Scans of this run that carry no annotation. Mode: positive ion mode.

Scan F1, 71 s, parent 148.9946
61.013[20],78.013[14],79.022[23],107.052[22],114.988[29],116.008[30],117.006[37],123.994[100],
124.993[42],126.009[21],132.008[13],134.922[18],138.021[27],147.006[14]

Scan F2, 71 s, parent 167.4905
79.022[9],84.960[7],108.018[11],114.987[8],116.007[7],123.994[49],124.994[8],129.014[6],
138.020[40],139.019[11],144.991[100],145.989[14],150.952[9],153.997[14]

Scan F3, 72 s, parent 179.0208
101.005[100],102.007[4],103.001[5],107.002[3],116.007[13],117.005[9],118.004[2],125.012[4],
126.010[4],138.003[5],140.013[7],146.010[7],147.008[13],148.006[4]

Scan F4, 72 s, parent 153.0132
79.023[36],93.036[12],101.016[8],109.012[9],110.021[10],111.045[13],118.016[6],123.011[100],
124.009[12],132.016[32],133.068[5],137.025[7],150.953[14],153.014[21]

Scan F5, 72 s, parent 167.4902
78.014[8],79.024[19],108.018[14],114.989[14],123.994[76],124.994[8],129.015[12],134.924[8],
138.021[62],139.019[30],144.990[100],145.987[13],150.954[16],153.995[13]

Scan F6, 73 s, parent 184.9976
79.022[3],107.055[4],114.989[8],123.994[44],124.992[6],141.962[4],143.993[7],144.990[100],
145.989[19],150.954[5],153.996[12],154.995[8],168.966[7],176.973[3]

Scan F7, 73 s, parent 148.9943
105.070[11],105.982[12],114.984[16],116.004[9],117.006[19],118.004[14],123.993[100],124.990[17],
125.014[11],130.016[9],133.067[17],134.926[8],136.004[10],138.020[15]

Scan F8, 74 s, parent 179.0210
101.005[100],102.007[4],103.001[4],116.007[10],117.005[12],118.003[3],125.013[6],126.010[4],
138.002[5],139.003[2],140.013[8],146.009[6],147.008[16],148.007[4]

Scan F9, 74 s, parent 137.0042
79.022[24],97.997[6],100.008[2],107.001[12],108.015[3],109.012[7],116.007[100],117.007[9],
118.001[4],118.019[18],123.996[3],125.012[39],126.011[5],127.011[2]

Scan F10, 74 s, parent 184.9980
107.053[3],114.988[10],122.995[3],123.994[44],124.993[6],141.961[4],143.993[9],144.991[100],
145.989[19],150.954[4],153.996[12],154.996[7],155.993[4],168.965[8]

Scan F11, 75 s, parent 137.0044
79.022[28],97.995[6],107.000[21],107.998[2],109.009[13],116.005[100],116.965[3],117.004[10],
118.017[14],123.992[5],125.010[59],126.008[3],127.007[2],137.006[3]

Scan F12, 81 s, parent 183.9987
105.981[3],114.986[6],123.991[36],124.990[3],141.959[6],143.989[6],144.988[100],145.985[19],
150.949[3],153.993[9],154.992[7],155.991[4],159.969[3],168.962[8]

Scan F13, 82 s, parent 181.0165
101.003[100],102.007[3],102.999[7],123.991[10],140.011[6],141.958[5],143.991[5],144.988[27],
153.994[3],159.969[2],162.976[2],163.041[2]

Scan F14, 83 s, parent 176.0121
95.007[3],97.994[8],101.003[24],107.000[21],116.005[100],117.003[13],118.002[3],125.011[45],
126.008[5],137.002[19],140.010[3],146.007[55],147.005[8],148.003[3]

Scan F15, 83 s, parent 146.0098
62.020[3],107.000[10],114.987[22],115.984[4],116.005[48],117.003[5],122.992[6],123.991[100],
124.990[18],125.010[25],133.002[4],134.920[11],137.006[3],146.007[18]

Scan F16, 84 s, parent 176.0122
97.994[7],101.003[43],107.000[20],116.005[100],117.004[9],118.002[3],125.011[39],126.008[5],
137.001[31],137.999[5],140.010[2],146.007[98],147.005[17],148.005[5]

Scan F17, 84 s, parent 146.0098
79.023[5],84.959[3],105.980[4],106.998[10],114.984[13],116.005[62],117.001[7],122.995[8],
123.991[100],124.990[9],125.011[18],134.918[13],137.002[4],146.007[14]

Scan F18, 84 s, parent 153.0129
79.021[32],92.007[5],101.011[14],110.018[7],113.963[8],118.016[12],123.008[100],124.006[11],
132.013[28],133.015[6],139.012[5],141.016[11],150.949[13],153.011[28]

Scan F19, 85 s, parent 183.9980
79.020[4],114.985[5],123.991[36],124.990[5],141.958[7],143.989[9],144.989[100],145.986[17],
150.951[3],153.993[11],154.994[7],159.969[4],166.996[3],168.962[9]

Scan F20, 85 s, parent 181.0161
101.003[100],102.005[5],102.998[6],114.988[2],123.991[11],140.011[7],141.959[5],143.991[4],
144.988[30],153.994[5],159.969[3],162.975[2],163.039[3],179.125[2]

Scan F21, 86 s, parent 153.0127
79.022[38],101.013[9],110.016[6],113.962[8],114.002[6],118.018[11],123.008[100],124.005[18],
131.017[5],132.013[32],139.000[7],141.017[14],150.950[6],153.011[18]

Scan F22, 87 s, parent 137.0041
79.021[26],97.993[2],106.999[15],109.009[7],116.005[100],116.968[4],117.003[10],118.017[8],
123.990[3],125.011[43],126.007[5],129.009[3],132.001[2],134.977[3]

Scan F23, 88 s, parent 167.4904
78.014[9],84.960[14],108.017[10],116.004[8],123.992[73],129.015[6],134.957[11],138.018[32],
139.013[9],144.988[100],145.986[23],150.953[13],153.991[15],165.094[7]

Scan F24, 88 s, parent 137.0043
79.021[23],86.003[7],95.011[4],97.995[5],107.000[14],109.010[5],116.005[100],116.966[5],
117.003[10],118.000[4],118.016[9],123.991[4],125.010[53],126.009[4]

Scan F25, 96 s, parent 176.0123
95.008[4],97.994[6],101.003[32],106.999[21],107.997[3],116.005[100],117.003[14],118.002[3],
125.011[48],126.009[6],137.001[14],137.999[3],146.007[54],147.005[8]

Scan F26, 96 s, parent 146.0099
79.023[6],84.959[9],105.979[10],106.999[10],114.985[13],116.005[41],117.007[5],122.994[9],
123.990[100],124.992[16],125.009[16],130.008[5],134.920[6],146.009[9]

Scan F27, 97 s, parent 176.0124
95.009[2],97.994[7],101.003[35],107.000[19],116.005[100],117.003[11],118.000[4],125.011[44],
126.008[6],137.002[17],138.001[2],140.010[3],146.007[57],147.006[7]

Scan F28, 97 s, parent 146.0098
79.021[11],105.981[6],106.998[8],114.985[14],116.004[48],118.000[5],122.019[4],123.012[5],
123.991[100],124.991[13],125.010[26],130.009[5],134.921[11],146.007[14]

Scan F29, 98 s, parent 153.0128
79.021[33],101.012[10],109.013[12],110.020[13],113.965[12],118.016[7],123.008[100],124.004[12],
132.014[42],134.977[7],135.101[23],141.016[17],150.949[7],153.011[31]

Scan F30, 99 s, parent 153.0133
79.020[48],101.015[12],105.073[6],110.018[18],113.961[11],114.003[6],118.017[14],123.008[100],
124.008[16],131.014[8],132.012[13],135.099[10],141.015[5],150.951[9]

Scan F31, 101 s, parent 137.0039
79.022[32],89.061[5],95.011[4],97.995[4],106.999[19],108.993[4],109.010[7],116.005[100],
116.966[5],117.004[10],118.015[8],123.991[6],125.010[61],126.009[5]

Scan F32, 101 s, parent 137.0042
73.066[3],79.022[31],95.013[5],97.995[9],106.999[16],109.013[7],115.977[3],116.005[100],
116.966[8],117.003[9],118.010[4],123.991[9],125.010[45],130.009[3]

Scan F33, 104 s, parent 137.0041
79.021[21],95.011[4],107.000[17],108.994[3],109.010[3],116.005[100],116.967[2],117.002[6],
118.000[4],118.018[8],120.004[3],123.992[3],125.011[45],126.007[6]

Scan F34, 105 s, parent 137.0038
79.021[31],93.035[2],95.010[7],97.995[4],107.001[11],111.043[2],115.871[3],116.005[100],
116.973[3],117.001[5],117.999[4],118.013[6],123.993[5],125.011[44]

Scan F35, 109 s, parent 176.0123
97.994[6],101.003[36],106.999[21],116.006[100],117.004[9],118.000[2],119.049[3],125.010[46],
126.010[5],137.002[11],138.002[3],146.007[50],147.006[9],158.002[3]

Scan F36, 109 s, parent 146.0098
79.023[9],84.960[10],99.045[6],106.999[4],114.987[16],116.006[31],117.005[7],123.991[100],
124.993[9],125.010[26],130.007[7],134.920[13],137.002[7],146.007[23]

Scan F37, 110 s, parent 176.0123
95.009[3],97.995[6],101.004[39],107.000[18],107.997[3],116.005[100],117.003[9],118.001[2],
125.011[43],126.009[7],137.002[15],138.000[3],146.007[53],147.005[8]

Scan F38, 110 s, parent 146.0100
79.021[9],106.998[8],114.986[20],116.005[69],117.005[7],123.991[100],124.993[11],125.011[28],
128.951[6],130.008[9],133.995[5],134.917[11],137.005[6],146.007[9]

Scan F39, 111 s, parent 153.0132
79.021[31],101.014[15],109.064[7],110.018[6],113.032[8],113.962[13],118.016[10],123.009[100],
124.009[12],131.003[7],132.017[26],137.020[14],141.016[17],153.010[49]

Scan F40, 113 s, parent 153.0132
79.021[27],109.014[12],110.018[12],113.963[9],114.004[12],123.009[100],124.010[15],131.014[16],
132.014[27],137.019[8],141.012[9],150.952[18],151.070[8],153.011[30]

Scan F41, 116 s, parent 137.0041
79.022[27],80.944[2],95.013[4],97.995[8],98.955[2],107.000[17],108.020[4],116.005[100],
116.966[4],117.004[7],118.018[8],125.011[42],126.010[8],135.042[3]

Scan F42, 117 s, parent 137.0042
79.022[42],95.008[8],97.994[8],98.956[2],106.999[20],109.008[5],116.005[100],116.967[5],
117.003[4],118.014[7],123.997[7],125.011[50],126.010[6]

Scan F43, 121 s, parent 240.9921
84.960[14],89.061[4],102.971[3],109.111[2],121.068[5],162.974[100],163.978[4],164.970[7],
178.968[3],180.985[63],182.982[5],198.994[18],238.998[3],239.137[3]

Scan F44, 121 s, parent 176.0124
97.994[5],101.003[85],106.999[17],116.005[86],117.004[11],118.002[3],119.049[4],125.011[44],
126.009[5],137.002[39],137.999[5],146.007[100],147.006[15],158.002[8]

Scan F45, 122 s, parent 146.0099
79.022[6],84.959[8],99.045[6],107.000[9],114.988[16],116.005[68],122.017[7],122.995[6],
123.991[100],124.989[18],125.011[15],134.918[9],137.002[10],146.007[17]

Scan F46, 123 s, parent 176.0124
97.995[3],101.003[83],106.999[17],116.005[97],117.003[10],118.002[4],125.011[41],126.010[4],
137.002[34],137.999[4],139.001[4],146.007[100],147.006[22],158.002[4]

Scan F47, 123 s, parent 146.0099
84.959[17],105.983[6],106.999[13],114.987[17],116.005[63],117.002[11],117.999[5],123.992[100],
124.990[27],125.010[32],130.008[12],134.919[11],137.003[12],146.007[30]

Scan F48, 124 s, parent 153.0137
74.060[9],79.022[32],93.033[7],110.020[14],113.964[11],118.993[6],121.063[8],123.009[100],
124.005[12],131.973[6],132.014[44],150.952[8],151.071[10],153.011[15]

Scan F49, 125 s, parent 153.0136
79.022[54],110.018[16],113.960[12],114.004[7],121.063[9],123.008[100],124.007[10],125.061[7],
128.028[9],128.041[8],132.013[24],141.012[13],150.954[9],151.074[12]

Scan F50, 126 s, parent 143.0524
79.021[15],81.019[18],84.959[20],95.010[14],101.003[34],106.999[21],109.017[20],116.006[44],
118.025[17],123.992[100],124.992[20],125.013[43],131.961[10],141.023[13]

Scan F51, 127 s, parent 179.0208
101.003[100],102.005[4],102.999[5],116.005[6],117.002[3],119.050[3],125.012[4],126.008[2],
140.012[4],147.006[10],148.004[2],162.973[3],163.039[4]

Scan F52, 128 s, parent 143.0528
79.020[15],81.019[10],84.961[26],101.004[25],109.019[14],114.988[10],116.004[44],118.026[10],
122.994[12],123.991[100],124.016[7],125.013[25],132.995[14],134.920[12]

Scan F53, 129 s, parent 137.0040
79.021[33],95.009[4],97.993[7],106.998[8],107.996[2],116.005[100],116.965[5],117.004[10],
118.015[6],120.042[4],121.070[3],125.010[38],126.961[3],132.003[2]

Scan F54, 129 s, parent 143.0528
79.020[21],84.960[14],101.003[35],104.016[12],110.016[12],116.005[55],122.019[10],122.996[10],
123.992[100],125.010[17],132.998[12],134.920[10],137.003[10],143.050[15]

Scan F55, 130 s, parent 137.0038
79.021[30],86.002[4],97.993[4],107.000[15],108.994[6],109.009[6],114.971[5],116.005[100],
116.963[5],117.003[5],118.016[6],123.991[7],125.010[60],126.005[4]

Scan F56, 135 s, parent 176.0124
97.994[9],101.003[76],106.998[13],116.005[93],117.003[10],119.049[4],125.010[44],126.010[7],
137.001[30],138.001[5],138.996[4],146.007[100],147.004[15],158.004[5]

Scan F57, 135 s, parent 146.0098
62.021[8],79.023[9],107.001[15],114.986[22],116.005[63],117.005[7],122.015[7],123.991[100],
124.990[31],125.010[34],130.009[14],134.920[17],137.002[7],146.007[11]

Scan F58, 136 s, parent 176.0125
97.995[5],101.003[85],107.000[19],116.005[88],117.003[12],117.998[3],119.048[3],125.010[34],
126.008[6],137.001[32],140.010[3],146.007[100],147.005[13],158.005[6]

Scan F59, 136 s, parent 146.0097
84.962[15],104.011[6],114.985[23],116.005[49],117.003[16],122.018[14],122.994[8],123.992[100],
124.991[10],125.011[26],130.008[16],134.921[29],137.001[14],146.009[13]

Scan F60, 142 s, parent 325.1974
134.097[9],135.103[12],136.112[14],148.112[8],149.119[4],152.107[25],153.110[3],160.076[4],
160.112[12],161.117[3],172.075[3],246.932[5],307.181[100],308.184[22]

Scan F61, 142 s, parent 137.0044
79.021[25],91.056[3],95.010[3],97.992[3],98.991[3],107.000[12],116.005[100],116.969[6],
117.002[10],117.999[3],123.014[4],123.992[3],125.011[40],126.006[3]

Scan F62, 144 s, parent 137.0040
79.021[28],95.007[3],97.996[8],107.001[22],108.998[5],116.005[100],116.967[5],117.002[10],
117.999[5],118.021[5],120.000[3],123.991[6],125.011[54],126.007[5]

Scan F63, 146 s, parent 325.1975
134.096[10],135.104[13],136.112[12],148.112[8],149.119[6],152.107[25],153.111[3],160.075[4],
160.112[12],172.076[4],246.930[2],307.180[100],308.183[25],309.188[2]

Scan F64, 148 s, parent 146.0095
79.023[17],84.961[20],104.008[8],114.987[30],115.988[9],116.004[60],122.021[8],122.997[14],
123.991[100],124.991[13],125.011[19],130.012[10],134.920[8],146.008[16]

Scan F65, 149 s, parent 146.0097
79.023[9],105.980[9],106.998[9],107.050[9],114.987[16],116.004[66],117.003[10],122.019[19],
122.995[10],123.992[100],124.988[12],125.012[16],130.011[10],143.992[9]

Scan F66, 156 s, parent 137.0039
79.022[33],79.951[2],82.075[3],97.993[8],107.000[15],115.977[3],116.005[100],116.967[5],
117.005[4],120.042[4],123.007[3],125.010[42],126.007[6],135.041[3]

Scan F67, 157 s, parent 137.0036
79.021[30],81.015[2],95.010[8],97.995[5],106.999[6],109.013[3],116.005[100],116.965[2],
117.004[3],118.006[3],123.990[3],125.010[40],129.008[3],134.922[2]

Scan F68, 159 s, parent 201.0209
84.959[23],106.992[32],116.976[27],121.067[53],146.958[23],153.961[23],158.002[89],158.961[31],
159.007[27],162.974[100],173.017[52],176.972[62],180.989[40],182.960[26]

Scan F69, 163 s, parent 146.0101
84.961[5],104.010[6],107.003[7],114.986[20],116.005[32],122.016[15],123.991[100],125.008[23],
127.040[6],128.952[6],130.007[12],130.973[6],134.921[10],146.009[10]

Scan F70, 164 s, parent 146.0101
79.019[10],84.959[13],99.044[10],114.986[29],116.005[74],122.023[19],122.994[15],123.991[100],
124.991[15],125.009[20],130.007[19],132.996[8],137.004[7],146.008[21]

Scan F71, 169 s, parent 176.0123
95.010[4],97.994[8],101.003[66],106.999[24],116.004[100],117.003[13],119.048[6],125.010[48],
126.010[6],137.002[15],146.006[60],147.005[6],158.006[5],161.047[17]

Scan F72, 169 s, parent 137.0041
79.020[23],91.054[2],95.009[5],97.995[7],106.998[11],109.008[2],116.005[100],116.966[6],
117.003[5],117.998[3],118.007[3],118.011[2],125.010[56],126.007[3]

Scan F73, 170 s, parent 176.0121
97.994[3],101.003[90],106.998[17],116.005[99],117.002[8],119.049[4],125.011[54],126.009[3],
137.002[27],138.000[5],146.007[100],147.005[22],148.004[3],161.046[5]

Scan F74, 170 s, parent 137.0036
79.022[34],95.009[5],97.994[4],106.999[16],114.966[2],116.005[100],116.967[7],117.004[11],
118.017[4],125.011[55],126.009[4],134.921[2],135.044[4],137.006[2]

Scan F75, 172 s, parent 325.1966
135.107[6],152.106[14],160.112[15],166.969[9],168.918[26],186.927[28],188.923[5],246.932[49],
247.003[6],248.926[15],285.278[8],307.180[100],308.181[12],323.211[5]

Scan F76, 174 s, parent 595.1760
325.070[47],337.071[49],355.080[43],379.081[63],409.092[39],421.091[27],427.099[39],439.101[41],
457.113[100],458.114[24],475.120[27],481.111[29],523.121[26],541.131[22]

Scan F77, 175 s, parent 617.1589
407.072[6],479.094[15],497.103[51],497.166[5],498.112[10],499.118[3],509.101[7],527.114[17],
563.103[4],581.120[21],582.129[11],599.135[100],600.131[33],601.146[7]

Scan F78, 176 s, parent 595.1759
307.060[22],325.072[44],337.071[41],355.081[38],379.081[60],409.091[33],421.089[32],427.100[31],
439.100[34],457.111[100],458.115[25],475.123[22],481.112[28],541.131[22]

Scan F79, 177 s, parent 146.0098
79.021[12],81.033[7],84.960[10],114.984[19],116.004[52],123.992[100],124.990[15],125.011[19],
126.007[11],130.009[9],134.917[11],137.000[8],137.016[8],146.007[16]

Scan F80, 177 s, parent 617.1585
407.076[4],459.053[3],479.099[13],480.112[5],497.105[45],497.197[3],498.105[11],509.105[13],
527.119[16],528.110[7],581.135[21],599.134[100],600.145[25],601.127[5]

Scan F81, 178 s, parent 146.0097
84.958[10],105.979[12],106.999[12],114.986[20],116.004[65],117.001[11],123.990[100],124.990[21],
125.010[41],128.018[7],130.010[16],133.998[8],134.919[10],146.008[13]

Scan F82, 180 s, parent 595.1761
325.071[46],337.071[48],355.081[46],379.082[65],409.091[33],421.091[25],427.101[38],439.102[41],
457.112[100],458.117[25],475.122[26],481.112[33],523.124[23],541.132[24]

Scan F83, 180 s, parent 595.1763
325.071[46],337.070[44],355.081[43],379.081[59],409.091[35],421.091[33],427.101[38],439.102[38],
457.112[100],458.116[26],475.121[25],481.112[31],523.121[23],541.133[23]

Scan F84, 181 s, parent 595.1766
325.071[45],337.070[43],355.081[43],379.081[55],409.090[39],421.091[28],427.102[30],439.101[37],
457.113[100],458.115[26],475.120[25],481.114[33],523.124[23],541.133[23]

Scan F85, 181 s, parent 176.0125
97.994[6],101.003[91],106.999[13],116.005[87],117.002[8],118.003[3],119.048[3],125.010[41],
126.011[5],137.002[31],137.998[3],146.007[100],147.004[13],158.003[6]

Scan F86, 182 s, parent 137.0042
79.022[39],95.012[9],97.994[7],107.000[17],109.053[2],116.005[100],116.963[2],117.002[6],
119.997[3],120.046[5],123.989[6],125.011[40],126.008[4],129.008[2]

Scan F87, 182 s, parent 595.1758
261.040[40],325.071[42],327.051[36],327.085[43],337.069[40],339.076[76],355.080[42],379.081[43],
381.094[39],405.083[54],427.100[36],441.107[56],457.111[100],459.124[50]

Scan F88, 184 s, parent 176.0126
91.055[3],97.994[8],101.003[97],106.999[16],116.005[76],117.004[10],119.050[7],125.010[42],
126.007[4],137.002[22],146.007[100],147.005[13],158.003[5],161.047[4]

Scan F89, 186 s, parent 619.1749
140.065[9],193.051[23],319.008[6],409.083[7],481.107[21],499.120[57],500.121[22],511.125[13],
529.137[40],530.142[8],583.146[7],584.143[7],601.154[100],602.162[34]

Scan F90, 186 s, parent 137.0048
79.022[26],95.008[5],97.994[6],106.999[12],108.994[3],116.005[100],116.964[4],117.005[10],
123.989[2],125.010[44],128.013[2],135.043[3]

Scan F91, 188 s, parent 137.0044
79.021[48],86.002[3],91.054[3],97.994[6],104.017[3],107.000[23],107.992[3],116.005[100],
116.966[4],117.001[8],118.001[3],121.972[4],125.010[53],135.042[3]

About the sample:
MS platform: Maxis II HD Bruker q-TOF
Study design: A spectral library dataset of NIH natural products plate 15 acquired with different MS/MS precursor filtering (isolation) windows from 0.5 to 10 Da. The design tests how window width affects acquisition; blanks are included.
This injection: method: filtering window 5 Da; material: NIH natural products library plate 15
Study: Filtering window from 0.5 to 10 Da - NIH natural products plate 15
